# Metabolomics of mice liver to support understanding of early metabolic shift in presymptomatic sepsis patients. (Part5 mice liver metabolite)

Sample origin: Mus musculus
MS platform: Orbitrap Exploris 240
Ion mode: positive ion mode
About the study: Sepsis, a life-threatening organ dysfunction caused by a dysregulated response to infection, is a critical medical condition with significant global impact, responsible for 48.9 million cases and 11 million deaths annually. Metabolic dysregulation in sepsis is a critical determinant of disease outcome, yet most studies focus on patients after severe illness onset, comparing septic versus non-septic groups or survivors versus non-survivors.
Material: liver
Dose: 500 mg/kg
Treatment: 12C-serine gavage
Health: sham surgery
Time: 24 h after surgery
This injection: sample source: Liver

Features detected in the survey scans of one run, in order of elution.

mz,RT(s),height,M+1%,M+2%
278.117,279,1.4e6,8,-
232.129,279,7.4e5,11,-
214.119,279,5.8e5,-,-
215.103,279,5.0e5,-,-
260.106,279,2.8e5,21,-
261.090,279,2.4e5,-,-
287.669,279,3.6e5,-,-
288.659,280,6.2e5,-,-
576.310,280,5.5e5,29,-
338.075,280,5.5e5,-,-
495.256,280,4.1e5,28,-
282.142,280,4.1e5,-,-
147.076,280,3.1e5,-,-
196.181,280,2.7e5,-,-
373.256,280,2.3e5,-,-
112.051,280,2.3e5,-,-
204.134,281,3.2e5,-,-
210.112,281,1.7e5,-,-
586.848,281,1.6e5,62,-
303.166,282,6.3e5,-,-
265.085,282,2.6e5,-,-
325.148,282,2.6e5,-,-
222.656,282,2.5e5,-,-
582.288,282,2.4e5,-,-
260.197,283,1.2e6,12,-
84.044,283,2.1e5,-,-
96.044,283,1.6e5,-,-
80.049,283,1.1e6,-,-
307.025,283,9.7e5,12,52
347.028,283,3.7e5,-,-
345.028,283,2.5e5,-,-
79.042,283,2.2e5,-,-
306.166,283,2.1e5,-,-
202.004,283,2.0e5,-,-
222.980,283,1.9e5,-,-
145.037,283,1.5e5,-,-
215.139,284,1.4e6,10,-
344.190,284,2.7e5,-,-
90.055,284,2.3e5,-,-
420.202,284,1.7e5,-,-
416.262,284,1.7e5,-,-
250.144,284,1.5e5,-,-
252.123,284,1.5e5,-,-
251.106,285,1.1e6,-,-
86.096,285,8.6e5,4,-
416.220,285,2.4e5,-,-
269.161,285,2.3e5,-,-
343.209,285,2.2e5,-,-
255.132,285,1.7e5,-,-
258.174,285,1.6e5,-,-
318.166,285,1.5e5,-,-
374.240,285,1.5e5,-,-
158.154,285,1.7e5,-,-
219.712,286,1.4e6,24,-
267.134,286,8.5e5,-,-
500.319,286,2.8e5,54,-
292.169,286,1.5e5,-,-
443.801,287,9.4e5,44,-
377.197,287,6.1e5,-,-
300.084,287,6.1e5,-,-
380.209,287,5.1e5,37,-
296.203,287,4.0e5,49,-
265.182,287,3.8e5,-,-
286.187,287,2.6e5,-,-
479.757,287,2.4e5,-,-
202.107,287,2.0e5,-,-
233.113,288,1.5e6,8,-
303.145,288,1.4e6,17,-
166.072,288,1.9e5,-,-
488.264,288,8.8e5,49,-
339.059,288,8.4e5,-,-
278.676,288,3.9e5,-,-
322.107,288,2.7e5,-,-
276.155,288,1.8e5,-,-
72.044,289,6.1e5,-,-
314.665,289,5.0e5,-,-
114.055,289,4.9e5,-,-
290.135,289,4.8e5,-,-
407.207,289,3.2e5,-,-
331.234,289,2.1e5,-,-
475.251,289,1.6e5,-,-
264.101,290,1.2e6,12,-
408.711,290,9.0e5,38,-
236.128,290,3.4e5,15,-
245.161,290,3.3e5,-,-
337.714,290,3.0e5,-,-
343.719,290,2.4e5,-,-
167.091,290,2.0e5,-,-
302.182,290,1.5e5,-,-
261.661,290,9.5e5,27,-
156.138,290,2.0e5,-,-
445.277,290,1.9e5,-,-
318.177,291,7.0e5,-,-
215.103,291,6.3e5,-,-
238.093,291,5.3e5,-,-
311.124,291,3.7e5,-,-
89.964,291,2.9e5,-,-
416.261,291,2.6e5,-,-
260.075,291,1.7e5,-,-
359.265,292,2.6e5,-,-
